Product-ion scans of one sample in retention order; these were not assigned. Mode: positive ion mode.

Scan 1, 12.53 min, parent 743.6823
strong (>30%): 384.326 386.336 666.601 667.603
medium (5-30%): 74.097 80.052 105.074 385.319 385.336 385.350 387.336 401.348 402.355 403.368 647.614 648.604 648.631 659.238 668.618 684.604 684.615 684.630 684.652 685.633 699.574
weak (<5%): 353.124 663.591 685.413 685.594

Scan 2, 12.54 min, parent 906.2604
strong (>30%): 429.086 906.254
medium (5-30%): 221.085 281.049 341.017 355.069
weak (<5%): 73.048 147.067 207.033 266.998 295.106 326.968 355.112 359.026 369.115 400.985 415.036 429.125 430.091 475.004 489.063 503.108 577.148 705.604 723.633 889.212 889.265

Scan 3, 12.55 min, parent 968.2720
strong (>30%): 80.051 665.604 667.614 668.620
medium (5-30%): 384.315 384.334 385.325 386.348 401.345 401.364 403.366 666.616 724.588 950.853 950.885 950.906 968.272
weak (<5%): 131.086 177.166 358.307 387.342 387.355 402.343 402.363 404.370 666.584 668.648 951.853 951.888

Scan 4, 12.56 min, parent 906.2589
strong (>30%): 355.072 429.088 906.257
medium (5-30%): 221.086 281.053 341.020
weak (<5%): 73.048 147.066 207.034 266.998 295.103 326.968 369.121 400.987 415.040 430.083 475.002 489.054 503.110 577.125 651.152 724.585 724.631 889.216 889.406

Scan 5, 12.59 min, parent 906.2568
strong (>30%): 355.069 429.088 906.257
medium (5-30%): 221.086 281.052 341.017
weak (<5%): 73.048 147.066 207.032 267.001 295.106 326.972 359.032 369.125 400.970 400.984 415.038 430.093 489.032 489.053 503.095 503.120 577.128 651.146 724.589 724.612 889.166 889.248 903.399

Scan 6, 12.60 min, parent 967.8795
strong (>30%): 667.610 967.874
medium (5-30%): 384.325 386.341 401.351 403.367 949.861
weak (<5%): 80.050 665.591

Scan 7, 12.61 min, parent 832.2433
strong (>30%): 355.072 832.238
medium (5-30%): 195.037 221.084 266.987 281.049 295.112 429.078 429.100 503.103 620.621 701.621
weak (<5%): 147.065 196.039 207.034 267.017 341.019 415.035 415.060 489.051 503.124

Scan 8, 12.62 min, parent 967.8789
strong (>30%): 667.612 967.878
medium (5-30%): 384.326 386.341 401.351 403.368 949.863
weak (<5%): 105.073 665.593 668.616 949.897 950.863

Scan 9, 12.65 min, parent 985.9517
strong (>30%): 667.612 668.616 968.881
medium (5-30%): 384.327 386.340 387.347 401.354 402.357 403.369 666.600 950.870
weak (<5%): 385.330 404.372 665.609 967.873

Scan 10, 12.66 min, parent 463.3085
strong (>30%): 395.189 430.081
medium (5-30%): 134.062 151.084 341.014

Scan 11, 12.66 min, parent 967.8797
strong (>30%): 667.614 967.878
medium (5-30%): 384.325 386.342 401.353 403.369 949.866
weak (<5%): 647.647 665.590 668.622 685.618 950.873

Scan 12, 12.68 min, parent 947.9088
strong (>30%): 647.642 947.908
medium (5-30%): 381.383 383.401 929.900
weak (<5%): 100.113 364.355 366.376 645.627

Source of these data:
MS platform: TripleTOF 5600
Study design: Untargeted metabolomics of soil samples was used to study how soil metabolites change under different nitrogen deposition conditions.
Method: positive mode, TripleTOF 5600
Run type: pooled QC
Dataset: Nitrogen deposition soil samples
